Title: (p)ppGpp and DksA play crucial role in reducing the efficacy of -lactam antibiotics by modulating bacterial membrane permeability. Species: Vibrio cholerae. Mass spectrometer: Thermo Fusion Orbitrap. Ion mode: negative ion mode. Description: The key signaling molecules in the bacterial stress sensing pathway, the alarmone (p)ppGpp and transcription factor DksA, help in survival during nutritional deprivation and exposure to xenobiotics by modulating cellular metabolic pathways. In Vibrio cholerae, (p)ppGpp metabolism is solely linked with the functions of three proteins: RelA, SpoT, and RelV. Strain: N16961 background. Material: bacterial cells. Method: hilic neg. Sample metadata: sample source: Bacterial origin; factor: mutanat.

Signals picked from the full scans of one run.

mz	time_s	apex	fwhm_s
336.888	478	1.8e4	50
334.896	478	1.6e4	232
450.896	478	1.0e4	43
328.875	478	8.2e3	60
154.928	478	7.6e3	76
205.160	478	7.5e3	113
372.864	478	7.5e3	50
534.839	478	7.5e3	96
378.886	478	7.3e3	90
470.842	478	5.8e3	46
518.866	478	5.3e3	28
374.245	480	1.8e4	135
532.842	480	1.0e4	58
314.906	480	9.8e3	90
392.854	480	8.5e3	62
378.904	480	6.7e3	85
380.890	480	5.0e3	35
101.024	482	5.6e4	57
312.843	482	7.8e3	57
354.917	482	5.7e3	53
314.841	482	5.1e3	76
410.820	483	6.7e3	48
112.999	483	6.2e3	41
588.809	483	5.9e3	35
191.020	485	1.9e4	124
390.294	485	1.1e4	197
282.252	485	6.9e3	37
452.894	485	5.7e3	50
162.940	485	5.5e3	35
330.872	487	6.5e3	34
374.862	487	4.9e3	19
434.266	489	2.0e4	176
115.004	490	1.6e4	126
212.874	490	8.8e3	62
388.838	490	8.2e3	58
318.864	490	8.2e3	39
134.017	490	6.5e3	113
134.895	492	3.8e4	43
254.885	492	2.9e4	261
270.916	492	1.2e4	347
490.832	492	7.0e3	44
654.864	492	5.9e3	55
139.051	492	5.0e3	57
141.092	492	5.0e3	83
89.024	494	5.0e4	48
108.902	494	3.7e4	30
178.843	494	1.5e4	313
169.087	494	5.4e3	44
352.213	494	5.0e3	37
474.222	494	5.0e3	16
151.061	496	7.3e3	53
412.883	498	8.7e3	73
290.861	498	8.3e3	85
376.945	498	5.4e3	66
292.924	498	5.0e3	89
161.944	498	4.9e3	34
134.894	499	3.9e4	99
128.035	499	1.7e4	747
346.846	499	7.7e3	53
392.797	499	6.4e3	218
418.326	499	5.8e3	126
98.967	501	4.8e4	39
134.865	501	5.7e3	105
108.902	503	4.1e4	11
131.082	503	3.9e4	23
151.051	503	5.7e3	35
177.092	503	5.4e3	99
310.851	505	1.2e4	136
426.794	505	1.1e4	25
232.837	505	8.2e3	117
165.041	505	8.1e3	250
135.031	505	6.2e3	60
312.849	505	6.1e3	236
225.186	506	6.8e3	308
510.860	506	5.9e3	37
203.057	510	1.3e4	12
180.840	510	1.0e4	28
229.060	510	7.4e3	11
147.030	510	5.4e3	175
134.047	512	3.7e4	34
243.075	512	3.3e4	12
227.101	512	2.6e4	12
219.031	512	1.5e4	12
170.902	512	1.2e4	191
246.050	512	8.4e3	14
230.076	512	6.2e3	12
221.028	512	6.1e3	9
194.906	512	5.9e3	94
474.800	512	5.6e3	81
245.055	512	5.1e3	14
161.045	513	1.3e4	319
344.849	513	9.2e3	97
220.793	513	5.8e3	92
270.216	513	5.7e3	115
157.123	515	3.3e4	21
144.066	515	5.4e3	87
125.900	515	5.1e3	11
143.978	515	5.1e3	18
134.944	515	5.0e3	41
115.040	517	4.2e4	76
165.019	517	2.4e4	711
271.082	517	1.0e4	14
180.840	517	8.0e3	11
213.186	517	5.5e3	195
406.949	517	4.9e3	43
135.031	519	6.7e3	51
247.037	519	5.7e3	12
116.072	521	2.0e4	720
246.872	521	8.3e3	138
435.270	521	6.7e3	67
630.820	521	6.3e3	67
112.040	521	5.1e3	115
232.976	522	8.2e3	92
514.876	522	6.0e3	64
608.838	522	5.0e3	57
98.967	524	5.5e4	35
312.172	524	7.4e3	145
135.895	524	5.8e3	87
183.103	526	5.6e3	124
180.840	528	7.5e3	11
326.111	528	5.9e3	81
354.859	529	1.2e4	376
470.842	529	5.0e3	16
129.019	533	7.6e3	135
432.873	535	8.1e3	165
502.790	535	6.0e3	112
530.850	535	5.4e3	230
508.799	535	5.0e3	39
376.906	538	2.3e4	506
474.883	538	1.2e4	446
486.816	538	6.6e3	147
604.783	538	5.4e3	35
588.751	538	5.3e3	67
330.880	540	1.1e4	184
272.913	540	6.1e3	117
132.057	540	5.0e3	159
548.816	542	1.2e4	188
180.840	542	1.0e4	34
132.868	542	9.3e3	151
248.869	542	5.4e3	211
89.024	544	5.5e4	53
134.047	544	3.8e4	23
630.819	544	5.9e3	34
98.967	545	5.0e4	35
178.840	545	1.1e4	241
161.945	547	5.8e3	44
339.200	547	5.7e3	92
230.840	549	1.2e4	207
306.835	549	7.3e3	159
140.035	549	5.2e3	106
572.777	551	5.4e3	41
502.724	551	5.2e3	69
127.001	552	5.1e4	39
112.023	552	8.3e3	186
180.088	552	5.6e3	207
400.758	554	5.0e3	21
330.815	556	1.0e4	269
130.957	556	5.1e3	101
328.817	558	1.2e4	131
171.874	558	6.7e3	44
404.812	560	6.7e3	108
326.111	560	5.5e3	57
442.826	561	7.1e3	74
194.947	563	2.0e4	182
428.857	563	8.4e3	179
121.039	563	5.9e3	44
624.746	563	5.7e3	128
550.795	563	5.2e3	21
134.047	567	3.7e4	28
256.882	567	1.1e4	205
280.888	567	6.9e3	57
265.148	568	6.3e3	362
191.108	568	6.1e3	165
134.865	568	5.6e3	69
94.030	568	5.0e3	119
372.831	570	5.0e3	18
173.118	572	6.2e3	138
232.979	572	6.1e3	71
202.026	574	5.7e3	64
410.826	574	5.5e3	43
135.031	574	5.3e3	25
123.902	575	1.1e4	358
526.769	575	8.1e3	64
322.801	575	5.4e3	58
312.933	575	5.4e3	87
584.793	575	5.1e3	50
83.025	577	3.1e4	159
106.041	577	2.5e4	273
241.181	577	5.8e3	128
148.051	577	5.5e3	269
133.014	579	5.7e4	16
588.751	579	5.1e3	50
134.036	581	5.3e3	39
115.040	583	3.8e4	34
476.863	583	5.0e3	23
368.893	584	1.5e4	339
272.838	584	6.6e3	177
139.051	584	5.1e3	48
452.894	584	5.0e3	19
136.923	586	7.4e3	96
